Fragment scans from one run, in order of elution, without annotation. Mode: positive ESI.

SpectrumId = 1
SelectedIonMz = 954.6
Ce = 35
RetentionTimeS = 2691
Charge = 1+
ProductMz	I(rel)
502.4	336
559.7	121
578.0	140
613.5	189
767.9	133
820.2	399
821.0	999
828.6	627
864.2	228
893.8	350
939.4	889

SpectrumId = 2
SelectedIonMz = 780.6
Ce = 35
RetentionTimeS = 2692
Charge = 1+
ProductMz	I(rel)
500.5	796
502.2	712
518.0	999
519.5	694
520.5	600
596.6	298
597.6	155
621.4	189

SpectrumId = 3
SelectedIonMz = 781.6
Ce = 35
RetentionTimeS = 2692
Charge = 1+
ProductMz	I(rel)
333.4	59
441.2	248
484.7	125
500.2	781
501.4	384
502.3	999
503.4	609
518.3	250
520.5	166
521.2	236

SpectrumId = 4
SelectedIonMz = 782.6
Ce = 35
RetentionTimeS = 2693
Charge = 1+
ProductMz	I(rel)
500.2	195
501.3	746
502.4	999
503.3	259
504.4	195
507.2	27
518.6	335
520.2	172
521.3	262
545.9	191
598.2	95
665.4	89
736.3	73
741.4	114

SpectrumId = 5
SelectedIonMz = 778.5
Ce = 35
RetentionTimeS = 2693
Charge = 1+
ProductMz	I(rel)
447.5	291
500.3	710
518.2	999
576.2	58
585.5	56
595.5	338
637.7	64
719.0	164
732.6	87

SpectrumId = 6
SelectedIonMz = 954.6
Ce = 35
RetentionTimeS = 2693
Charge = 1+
ProductMz	I(rel)
611.7	521
613.2	591
697.5	999
854.8	241
864.6	171
895.3	706

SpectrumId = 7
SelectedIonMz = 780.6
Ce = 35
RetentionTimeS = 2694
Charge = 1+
ProductMz	I(rel)
483.3	85
500.3	999
501.3	182
502.2	468
520.3	344
597.6	90

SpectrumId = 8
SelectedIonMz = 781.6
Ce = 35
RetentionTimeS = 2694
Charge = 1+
ProductMz	I(rel)
500.4	999
501.4	108
502.3	622
503.4	81
518.6	242
519.6	56
520.4	832
521.4	160
596.9	93
597.7	246
598.7	39
604.4	36
671.7	33
745.1	41

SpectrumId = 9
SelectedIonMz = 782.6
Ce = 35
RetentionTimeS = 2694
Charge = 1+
ProductMz	I(rel)
500.3	613
501.4	765
502.4	999
503.4	631
518.1	283
519.5	212
520.4	663
521.7	104
559.2	146
598.5	306
599.3	150
683.7	140
723.4	112
760.3	210

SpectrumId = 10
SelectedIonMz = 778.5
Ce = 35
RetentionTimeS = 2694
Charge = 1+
ProductMz	I(rel)
306.4	68
441.3	32
488.4	166
489.9	88
500.3	999
518.2	811
595.0	146
595.6	47
613.6	73
719.6	210

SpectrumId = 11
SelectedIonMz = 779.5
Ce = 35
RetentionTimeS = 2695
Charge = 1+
ProductMz	I(rel)
247.5	21
441.5	29
500.3	999
501.3	112
518.2	683
519.2	149
548.3	118
596.5	67
599.4	62
640.0	92
719.4	42
736.3	66
759.7	44

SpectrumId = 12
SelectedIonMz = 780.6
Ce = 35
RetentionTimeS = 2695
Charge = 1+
ProductMz	I(rel)
441.7	141
444.3	172
465.4	83
500.4	999
502.5	517
518.2	233
520.5	510
524.0	38
553.2	195
576.6	45
597.3	108
720.1	95

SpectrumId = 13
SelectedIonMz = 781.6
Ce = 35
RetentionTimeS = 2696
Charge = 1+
ProductMz	I(rel)
500.3	524
502.5	999
503.5	51
519.5	336
520.7	573
598.4	100
609.6	83
641.5	63

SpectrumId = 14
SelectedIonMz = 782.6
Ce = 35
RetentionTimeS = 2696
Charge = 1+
ProductMz	I(rel)
301.3	69
367.2	394
464.2	302
500.5	85
502.2	999
503.3	596
504.5	490
518.3	462
520.4	755
597.5	94
598.8	153
641.5	397
722.6	153
763.2	69

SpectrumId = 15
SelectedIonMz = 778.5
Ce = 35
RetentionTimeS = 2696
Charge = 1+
ProductMz	I(rel)
353.3	74
443.5	86
466.3	213
470.2	101
496.6	101
500.4	999
518.4	823
554.1	72
575.7	151
618.3	171
619.1	69
719.1	194
719.8	57
742.3	98

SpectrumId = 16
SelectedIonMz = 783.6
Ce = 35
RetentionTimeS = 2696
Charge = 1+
ProductMz	I(rel)
480.2	74
500.4	64
501.7	216
502.4	999
503.6	300
504.5	140
518.3	300
520.4	572
521.2	92
521.9	266
599.4	212
642.6	56
661.2	168
723.3	65

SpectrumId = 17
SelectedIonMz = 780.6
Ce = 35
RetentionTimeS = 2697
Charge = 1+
ProductMz	I(rel)
317.2	160
500.3	584
501.3	34
502.4	999
504.3	334
518.3	495
519.7	250
520.4	262
608.3	80
619.3	92
736.5	74

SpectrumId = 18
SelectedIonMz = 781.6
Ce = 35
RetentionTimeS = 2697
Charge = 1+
ProductMz	I(rel)
337.1	60
443.4	62
500.4	407
501.3	468
502.3	999
503.5	218
518.4	318
519.4	70
520.4	715
521.4	168
581.6	128
597.6	134
598.5	176
668.5	157

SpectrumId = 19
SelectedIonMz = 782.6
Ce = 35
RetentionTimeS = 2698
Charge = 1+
ProductMz	I(rel)
352.3	165
500.3	273
501.2	354
502.3	999
503.3	494
518.3	260
519.3	192
520.3	892
521.3	87
598.4	94
599.4	129
641.7	178
684.4	252
723.3	464

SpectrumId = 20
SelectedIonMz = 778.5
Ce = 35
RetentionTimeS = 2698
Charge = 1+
ProductMz	I(rel)
261.3	58
277.3	59
388.4	75
444.7	90
499.9	219
500.5	919
517.7	93
518.3	999
575.4	51
595.5	224
618.5	248
637.6	66
719.4	166
735.3	141

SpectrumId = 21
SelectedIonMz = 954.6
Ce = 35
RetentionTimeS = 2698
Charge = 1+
ProductMz	I(rel)
319.4	184
453.3	304
501.7	77
526.2	46
578.1	219
613.5	351
674.5	999
854.0	51
862.5	82
936.3	161

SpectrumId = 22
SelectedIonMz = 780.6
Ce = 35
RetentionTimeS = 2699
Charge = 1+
ProductMz	I(rel)
438.6	126
500.3	999
502.3	322
518.5	216
520.4	441
597.5	75
630.6	62
640.3	286
677.0	122

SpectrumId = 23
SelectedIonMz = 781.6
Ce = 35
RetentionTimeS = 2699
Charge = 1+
ProductMz	I(rel)
351.5	29
444.0	107
456.7	34
500.4	999
501.2	116
502.2	340
503.0	55
518.4	282
519.6	128
520.3	357
521.3	42
587.3	42
597.2	120
642.1	90

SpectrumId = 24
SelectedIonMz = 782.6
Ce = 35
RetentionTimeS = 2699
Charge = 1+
ProductMz	I(rel)
371.3	510
500.2	814
501.4	509
502.3	999
503.6	676
504.6	525
518.3	176
519.2	742
520.3	475
521.4	448
522.3	347
598.4	237
736.2	270
750.4	195

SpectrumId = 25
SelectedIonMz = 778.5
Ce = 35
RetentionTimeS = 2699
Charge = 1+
ProductMz	I(rel)
500.3	937
518.4	999
595.3	380
616.0	71
685.3	322
718.8	75
719.7	132
742.3	68
757.5	197
759.4	54
760.1	69

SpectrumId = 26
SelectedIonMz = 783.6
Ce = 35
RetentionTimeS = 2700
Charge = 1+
ProductMz	I(rel)
317.4	242
443.4	344
500.4	322
501.5	206
502.5	922
503.3	519
504.7	389
505.6	294
518.5	645
520.3	999
521.4	713
583.4	147
600.2	117
672.4	158

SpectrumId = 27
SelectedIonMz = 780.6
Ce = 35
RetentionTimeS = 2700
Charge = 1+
ProductMz	I(rel)
500.4	911
501.9	420
517.9	168
520.4	999
595.3	92
596.7	45
626.4	41

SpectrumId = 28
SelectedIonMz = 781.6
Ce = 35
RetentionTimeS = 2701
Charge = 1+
ProductMz	I(rel)
335.2	157
425.3	80
441.4	60
464.1	107
500.4	731
501.4	257
502.3	293
503.5	368
511.3	190
518.3	272
519.4	160
520.6	999
563.5	48
597.4	195

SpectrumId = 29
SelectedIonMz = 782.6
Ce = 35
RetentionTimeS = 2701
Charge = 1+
ProductMz	I(rel)
443.8	123
500.7	375
501.5	589
502.4	999
503.4	577
504.5	141
518.5	601
520.3	587
521.4	148
522.4	337
598.4	214
628.6	135
643.3	250
764.2	207

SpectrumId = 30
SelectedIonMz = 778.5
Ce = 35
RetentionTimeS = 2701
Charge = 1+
ProductMz	I(rel)
251.1	58
307.5	51
500.4	999
501.2	86
505.4	80
518.3	679
575.4	130
617.0	165
642.1	26
719.3	522
759.9	91

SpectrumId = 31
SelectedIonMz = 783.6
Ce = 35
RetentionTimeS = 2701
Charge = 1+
ProductMz	I(rel)
406.1	115
453.1	138
502.3	999
503.3	158
504.3	326
519.6	312
520.5	340
521.4	212
523.4	100
553.5	211
611.5	89
641.0	197
686.6	93
753.5	79

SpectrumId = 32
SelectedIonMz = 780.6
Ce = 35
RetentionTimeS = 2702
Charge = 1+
ProductMz	I(rel)
500.9	999
502.4	220
518.2	871
520.5	824

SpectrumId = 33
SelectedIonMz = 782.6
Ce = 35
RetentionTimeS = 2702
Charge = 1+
ProductMz	I(rel)
235.4	67
335.3	102
443.2	69
453.1	48
500.1	157
502.1	999
503.5	234
504.4	141
518.3	251
520.4	73
575.5	71
599.9	113
669.3	58
741.4	71

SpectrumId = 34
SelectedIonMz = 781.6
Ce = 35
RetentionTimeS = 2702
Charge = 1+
ProductMz	I(rel)
441.2	191
455.4	154
476.3	149
500.4	752
502.1	807
503.2	565
518.0	208
519.5	155
520.3	999
521.2	161
597.5	173
600.8	74
723.4	121
762.4	72

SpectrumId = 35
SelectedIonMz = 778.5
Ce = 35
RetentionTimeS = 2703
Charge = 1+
ProductMz	I(rel)
319.0	29
500.4	999
503.0	87
516.3	50
518.2	618
518.8	60
595.7	162
602.5	109
656.5	123
666.4	122
719.6	264
760.3	142

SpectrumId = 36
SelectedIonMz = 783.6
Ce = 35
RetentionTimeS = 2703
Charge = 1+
ProductMz	I(rel)
453.0	90
500.9	319
502.3	817
503.4	96
504.4	94
505.5	78
518.4	327
520.2	999
521.3	292
522.4	316
597.7	73
599.4	165
642.5	77
725.5	82

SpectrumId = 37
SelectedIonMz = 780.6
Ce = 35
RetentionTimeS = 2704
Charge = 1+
ProductMz	I(rel)
281.0	31
500.2	999
501.2	195
502.3	540
518.3	220
520.1	653
597.7	55
744.4	39
746.6	187
763.5	96

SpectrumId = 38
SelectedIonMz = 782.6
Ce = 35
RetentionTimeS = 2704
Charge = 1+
ProductMz	I(rel)
361.4	99
500.5	131
502.4	997
503.2	305
504.3	999
518.0	228
520.3	747

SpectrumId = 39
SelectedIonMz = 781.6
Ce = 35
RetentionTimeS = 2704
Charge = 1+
ProductMz	I(rel)
259.2	88
488.4	130
500.3	999
501.6	235
502.3	749
503.5	175
518.2	520
519.3	558
520.4	257
521.6	74
562.6	475
597.7	84
598.6	149
719.9	157

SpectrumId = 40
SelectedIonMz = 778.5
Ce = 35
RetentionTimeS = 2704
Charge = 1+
ProductMz	I(rel)
257.0	102
450.2	43
500.4	538
518.2	999
585.5	111
595.4	190
598.6	99
613.6	89
666.0	110
719.1	93

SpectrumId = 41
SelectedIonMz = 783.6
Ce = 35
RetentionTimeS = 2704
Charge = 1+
ProductMz	I(rel)
385.3	138
418.3	145
500.5	136
502.2	999
503.3	524
518.4	171
520.3	294
521.3	294
575.4	259
599.6	248
658.3	290
741.8	130
746.2	138
747.4	121

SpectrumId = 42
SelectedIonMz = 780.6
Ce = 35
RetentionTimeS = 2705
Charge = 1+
ProductMz	I(rel)
283.1	146
500.5	324
502.4	999
518.4	154
520.4	299
608.4	166
696.2	54

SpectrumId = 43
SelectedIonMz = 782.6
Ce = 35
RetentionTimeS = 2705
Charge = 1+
ProductMz	I(rel)
405.1	226
443.0	222
500.3	541
501.7	805
502.5	999
503.4	480
504.4	771
518.0	206
520.5	798
521.2	493
598.6	332
641.3	391
739.7	216
762.6	237

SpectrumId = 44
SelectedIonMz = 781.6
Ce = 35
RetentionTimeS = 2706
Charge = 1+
ProductMz	I(rel)
376.9	41
500.4	999
501.3	188
502.4	651
503.4	53
518.5	423
519.4	113
520.3	482
521.3	37
597.2	28
609.2	37
641.7	79
695.2	59
719.5	30

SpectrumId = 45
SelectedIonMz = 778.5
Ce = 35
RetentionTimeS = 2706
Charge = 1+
ProductMz	I(rel)
472.3	39
500.3	999
517.9	501
555.4	227
595.3	241
615.6	223
710.9	641
719.4	168
760.4	317

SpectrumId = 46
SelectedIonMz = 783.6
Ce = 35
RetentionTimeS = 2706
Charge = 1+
ProductMz	I(rel)
500.1	517
502.3	753
503.6	230
504.6	118
518.3	528
519.7	294
520.4	999
521.8	475
522.5	246
599.3	118
600.4	196
671.6	123
721.8	90
765.4	124

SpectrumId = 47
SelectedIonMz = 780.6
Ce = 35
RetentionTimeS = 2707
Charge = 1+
ProductMz	I(rel)
500.4	999
502.3	489
518.2	176
519.3	570
520.2	434
595.4	39
597.5	414
598.5	116
661.1	624
677.6	125
702.4	211

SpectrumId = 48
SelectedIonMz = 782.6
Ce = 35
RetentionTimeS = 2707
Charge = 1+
ProductMz	I(rel)
500.3	207
502.5	863
503.2	999
504.3	150
518.1	739
520.4	441
521.2	170
522.3	133
553.3	267
587.9	199
594.6	94
597.2	289
684.4	88
764.3	217

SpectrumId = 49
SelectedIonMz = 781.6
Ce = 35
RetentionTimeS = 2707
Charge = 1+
ProductMz	I(rel)
258.5	95
317.4	120
319.4	79
464.0	63
500.2	590
502.3	730
503.2	137
518.2	216
520.2	999
521.3	146
597.7	82
701.4	69
762.4	76
765.8	94

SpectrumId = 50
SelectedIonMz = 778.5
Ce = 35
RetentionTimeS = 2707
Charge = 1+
ProductMz	I(rel)
292.4	25
500.3	999
502.6	78
518.3	780
551.3	69
575.4	38
595.4	308
615.7	61
665.7	116
719.4	164
742.7	21
761.9	23

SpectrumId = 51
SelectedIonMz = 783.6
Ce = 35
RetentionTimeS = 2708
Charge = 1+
ProductMz	I(rel)
315.4	93
325.2	92
455.4	107
478.3	211
490.9	240
503.1	671
504.3	492
505.6	151
518.3	230
520.3	999
522.2	144
600.4	312
703.8	237
737.0	174

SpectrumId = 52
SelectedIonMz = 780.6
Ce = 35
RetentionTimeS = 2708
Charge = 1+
ProductMz	I(rel)
243.5	157
500.3	999
501.5	356
502.6	713
518.3	628
597.8	63
720.5	82
726.1	93
743.8	64

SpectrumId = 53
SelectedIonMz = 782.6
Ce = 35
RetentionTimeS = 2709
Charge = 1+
ProductMz	I(rel)
385.5	111
500.3	162
501.3	292
502.4	999
518.4	265
521.5	188
522.4	214
598.3	62
641.5	69
657.2	206
722.8	127
762.2	122
763.4	102
764.5	122

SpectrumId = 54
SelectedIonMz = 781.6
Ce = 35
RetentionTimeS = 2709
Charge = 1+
ProductMz	I(rel)
440.7	46
500.3	999
501.5	84
503.3	190
504.0	184
519.3	246
520.3	222
521.4	257
597.5	149
598.6	331
603.8	176
618.9	121
694.1	71
720.2	95

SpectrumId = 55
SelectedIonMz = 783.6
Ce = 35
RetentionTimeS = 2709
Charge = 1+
ProductMz	I(rel)
500.3	414
501.4	592
502.4	729
503.4	545
504.6	237
518.3	214
520.3	999
521.1	139
522.1	122
523.4	212
554.4	230
708.9	100
761.5	187
764.1	155

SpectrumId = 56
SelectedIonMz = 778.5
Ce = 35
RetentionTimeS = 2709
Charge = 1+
ProductMz	I(rel)
441.4	206
500.3	999
502.5	61
518.4	919
519.3	44
575.6	36
595.6	206
600.9	325
609.7	72
633.6	129
637.2	30
640.7	30
702.0	130
719.3	159

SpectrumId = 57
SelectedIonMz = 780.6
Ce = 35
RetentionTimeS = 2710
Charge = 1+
ProductMz	I(rel)
280.9	187
333.1	278
500.4	999
501.9	71
518.2	117
520.3	994
576.8	234
596.3	151
597.6	145
720.2	121

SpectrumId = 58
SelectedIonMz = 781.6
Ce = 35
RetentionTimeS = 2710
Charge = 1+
ProductMz	I(rel)
313.4	113
347.1	62
500.4	999
501.7	141
502.3	649
503.3	131
518.1	381
519.5	180
520.5	854
597.6	365
641.5	168
721.0	113
724.2	98
763.0	145

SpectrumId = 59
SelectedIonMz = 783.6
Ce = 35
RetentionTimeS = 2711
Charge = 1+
ProductMz	I(rel)
446.3	128
500.3	295
502.3	999
503.5	486
504.4	155
505.2	175
518.3	245
519.3	463
520.4	473
555.1	326
576.6	127
599.4	439
742.3	128
764.8	148

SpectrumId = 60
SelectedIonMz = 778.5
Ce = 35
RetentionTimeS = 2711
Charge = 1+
ProductMz	I(rel)
490.2	53
500.3	999
501.2	67
518.4	491
575.2	43
595.7	244
612.7	51
615.6	75
637.4	115
643.3	180
719.2	190
742.6	49
756.1	88
760.4	86

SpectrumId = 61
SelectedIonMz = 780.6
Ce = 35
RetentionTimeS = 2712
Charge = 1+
ProductMz	I(rel)
441.3	38
443.0	304
500.3	559
502.4	999
518.6	143
585.4	83
596.8	90
721.4	161

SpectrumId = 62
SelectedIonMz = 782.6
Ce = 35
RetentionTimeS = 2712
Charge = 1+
ProductMz	I(rel)
500.4	257
501.4	743
502.5	476
504.3	306
518.4	705
519.4	289
520.3	999
521.4	132
522.0	111
578.2	96
594.5	290
597.4	382
723.2	137
764.5	389

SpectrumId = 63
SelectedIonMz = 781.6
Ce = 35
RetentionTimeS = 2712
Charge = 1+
ProductMz	I(rel)
351.4	109
500.3	999
501.3	360
502.3	476
503.3	139
518.4	344
519.5	45
520.3	740
521.8	49
597.7	74
669.3	93
753.1	56

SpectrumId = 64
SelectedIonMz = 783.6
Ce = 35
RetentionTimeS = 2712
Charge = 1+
ProductMz	I(rel)
336.3	88
471.3	113
502.4	999
503.7	112
504.4	162
518.2	161
520.6	661
521.5	251
599.9	163
600.6	205
605.5	111
606.2	98
610.2	211
665.6	115

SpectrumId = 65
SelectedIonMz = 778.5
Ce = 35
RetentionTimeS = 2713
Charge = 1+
ProductMz	I(rel)
500.2	999
504.4	28
518.2	353
583.4	27
595.4	150
606.1	87
633.5	23
686.4	51
718.2	30
719.3	157
760.2	57

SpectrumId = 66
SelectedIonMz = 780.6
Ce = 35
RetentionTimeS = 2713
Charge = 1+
ProductMz	I(rel)
421.1	222
500.3	999
501.5	217
502.4	785
518.3	580
519.1	832
520.6	639
597.3	109

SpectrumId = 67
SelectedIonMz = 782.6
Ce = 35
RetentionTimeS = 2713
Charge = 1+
ProductMz	I(rel)
443.5	177
500.8	575
502.1	999
502.7	76
503.4	177
519.4	313
520.5	622
521.3	586
522.1	260
597.4	249
598.6	100
656.2	106
738.5	194
764.3	317

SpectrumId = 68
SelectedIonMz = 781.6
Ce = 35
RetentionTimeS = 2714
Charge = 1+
ProductMz	I(rel)
500.2	868
501.4	263
502.6	438
503.6	132
518.1	750
519.3	217
520.4	999
521.3	89
555.9	145
596.4	127
597.3	327
639.7	240
683.3	115
716.8	85

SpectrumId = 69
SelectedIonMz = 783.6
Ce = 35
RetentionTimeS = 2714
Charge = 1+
ProductMz	I(rel)
453.3	470
501.6	568
502.3	911
503.3	999
504.4	793
520.5	895
521.3	789
522.4	139
574.3	290
599.3	250
641.2	845
679.3	224
685.0	140
743.2	283

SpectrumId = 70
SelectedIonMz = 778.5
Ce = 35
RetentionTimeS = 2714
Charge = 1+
ProductMz	I(rel)
316.9	34
433.3	185
500.4	999
501.5	209
502.4	63
518.2	409
559.5	239
685.4	70
719.5	56
734.2	27
756.4	47

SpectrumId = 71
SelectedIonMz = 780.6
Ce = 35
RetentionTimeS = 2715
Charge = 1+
ProductMz	I(rel)
355.0	30
379.2	158
500.4	999
502.2	800
520.4	461
597.3	33
608.5	87
621.0	171
711.6	184
762.4	233

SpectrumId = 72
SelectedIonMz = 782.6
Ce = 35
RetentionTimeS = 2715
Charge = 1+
ProductMz	I(rel)
346.4	208
500.3	444
501.2	171
502.2	999
503.4	53
504.6	214
518.4	324
520.4	875
521.4	214
522.2	102
641.3	289
666.5	211
723.5	266
764.2	460

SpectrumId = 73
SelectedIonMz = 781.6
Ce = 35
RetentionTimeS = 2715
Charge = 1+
ProductMz	I(rel)
291.5	91
500.5	999
501.4	197
502.4	735
503.5	225
518.3	607
519.6	122
520.4	505
521.5	142
583.3	188
597.5	432
622.2	103
640.7	123
721.3	90

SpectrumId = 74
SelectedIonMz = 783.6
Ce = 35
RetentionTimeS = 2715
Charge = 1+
ProductMz	I(rel)
477.2	108
502.3	999
503.4	125
504.1	150
505.8	81
518.7	358
520.4	538
521.3	345
522.3	156
599.6	135
600.8	105
661.6	86
764.2	82
765.2	142

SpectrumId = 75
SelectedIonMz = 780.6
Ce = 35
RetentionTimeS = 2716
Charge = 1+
ProductMz	I(rel)
500.3	637
501.2	172
502.3	999
518.2	166
519.8	357
520.6	302
597.7	26
608.5	105
701.3	152
720.1	58
722.2	92
762.4	155

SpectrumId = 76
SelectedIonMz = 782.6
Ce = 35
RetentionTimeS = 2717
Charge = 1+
ProductMz	I(rel)
379.9	134
441.8	79
500.3	48
501.2	53
502.4	999
503.5	94
504.5	369
518.6	107
519.5	294
520.4	377
521.6	220
598.5	46
656.4	107
764.1	58

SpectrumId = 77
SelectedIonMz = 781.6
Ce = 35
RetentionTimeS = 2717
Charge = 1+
ProductMz	I(rel)
374.2	81
388.6	305
431.3	100
500.4	831
501.3	224
502.3	999
503.6	106
518.4	298
520.4	201
521.5	194
597.7	250
671.1	87
698.8	48
764.0	311

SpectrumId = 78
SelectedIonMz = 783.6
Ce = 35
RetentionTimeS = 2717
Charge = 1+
ProductMz	I(rel)
444.3	217
453.1	388
500.4	437
501.3	302
502.3	999
504.5	606
518.2	477
520.4	925
521.2	353
522.5	325
544.4	132
573.3	122
599.7	222
641.6	177

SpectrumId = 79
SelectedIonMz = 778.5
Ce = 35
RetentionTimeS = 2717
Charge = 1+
ProductMz	I(rel)
261.3	59
281.3	93
319.4	50
371.6	186
500.4	999
518.4	554
555.6	179
563.2	51
585.2	84
599.4	140
621.5	51
624.9	102
637.2	141
719.4	389

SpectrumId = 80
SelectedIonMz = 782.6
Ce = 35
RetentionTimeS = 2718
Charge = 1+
ProductMz	I(rel)
443.1	200
453.3	554
500.9	535
501.5	226
502.3	999
503.6	92
519.2	338
520.5	910
521.4	133
597.4	67
599.4	260
641.4	92
644.5	173
722.0	72

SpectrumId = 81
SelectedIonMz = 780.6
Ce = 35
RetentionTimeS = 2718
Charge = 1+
ProductMz	I(rel)
396.5	223
453.3	152
500.3	708
502.4	592
518.5	999
519.7	969
520.5	449
548.5	637
609.5	306
617.6	195
626.6	280
686.2	597
721.2	295
762.5	549

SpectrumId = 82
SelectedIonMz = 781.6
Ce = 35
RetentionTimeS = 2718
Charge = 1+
ProductMz	I(rel)
318.5	83
422.4	78
500.4	999
501.1	64
502.3	734
503.4	150
518.0	202
518.9	134
520.4	294
521.4	173
549.0	155
597.5	112
608.3	79
641.4	66

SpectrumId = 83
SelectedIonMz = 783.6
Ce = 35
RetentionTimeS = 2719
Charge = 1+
ProductMz	I(rel)
500.2	421
502.2	641
503.5	831
504.2	148
518.4	98
519.3	48
520.3	999
521.5	108
522.6	309
537.3	49
575.6	67
577.4	60
599.4	189
747.2	220

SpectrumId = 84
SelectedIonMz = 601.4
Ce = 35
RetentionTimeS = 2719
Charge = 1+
ProductMz	I(rel)
181.2	44
207.2	53
221.1	313
287.3	68
301.2	68
365.2	54
375.2	45
393.1	141
421.2	70
425.3	45
491.4	255
509.4	407
565.4	205
583.3	999

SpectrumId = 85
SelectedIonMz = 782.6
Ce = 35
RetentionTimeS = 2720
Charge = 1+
ProductMz	I(rel)
297.4	250
319.3	87
329.8	146
443.2	156
502.2	999
503.2	721
504.2	500
518.1	207
520.3	679
598.9	284
641.4	185
647.5	299

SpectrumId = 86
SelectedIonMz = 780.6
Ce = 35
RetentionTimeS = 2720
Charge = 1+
ProductMz	I(rel)
301.3	354
441.2	72
500.3	987
501.3	949
502.3	999
518.8	353
520.5	903
596.4	223
697.5	404
720.5	82
726.8	253

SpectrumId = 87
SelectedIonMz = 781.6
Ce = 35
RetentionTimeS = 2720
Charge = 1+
ProductMz	I(rel)
500.4	999
501.4	261
502.3	882
503.4	198
504.7	84
516.5	78
518.2	420
519.2	428
520.3	587
521.3	104
618.4	128
640.7	79
722.7	100
754.2	77

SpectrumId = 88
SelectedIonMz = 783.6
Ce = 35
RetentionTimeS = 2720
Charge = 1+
ProductMz	I(rel)
337.6	91
442.8	89
501.8	726
502.5	999
503.4	546
504.4	433
519.6	262
520.4	399
521.5	125
522.5	239
599.5	176
642.6	105
661.3	128
663.1	370

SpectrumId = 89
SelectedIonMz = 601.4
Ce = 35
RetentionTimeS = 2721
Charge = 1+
ProductMz	I(rel)
191.1	45
203.2	65
221.2	244
287.2	66
301.2	51
357.2	46
367.4	44
375.2	54
393.2	152
421.2	75
491.3	193
509.3	365
565.4	149
583.3	999

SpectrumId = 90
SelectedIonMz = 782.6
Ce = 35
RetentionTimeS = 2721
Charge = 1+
ProductMz	I(rel)
289.1	101
292.2	37
317.3	285
385.3	129
500.5	108
502.3	999
519.2	66
520.2	804
521.1	96
522.5	62
609.4	107
641.3	86

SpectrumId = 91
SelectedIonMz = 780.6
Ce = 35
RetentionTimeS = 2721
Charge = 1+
ProductMz	I(rel)
358.8	44
443.4	118
500.3	999
501.2	88
502.4	844
518.3	396
520.5	97
573.4	47
608.5	133
630.4	164
687.4	96
701.5	219
762.4	54

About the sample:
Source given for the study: Spinacia oleracea
Instrument: LTQ-FT (Thermo Fisher Scientific)
Sample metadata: cultivar: Wasesaradaakari; tissue: leaf; organism: Spinacia oleracea
Study: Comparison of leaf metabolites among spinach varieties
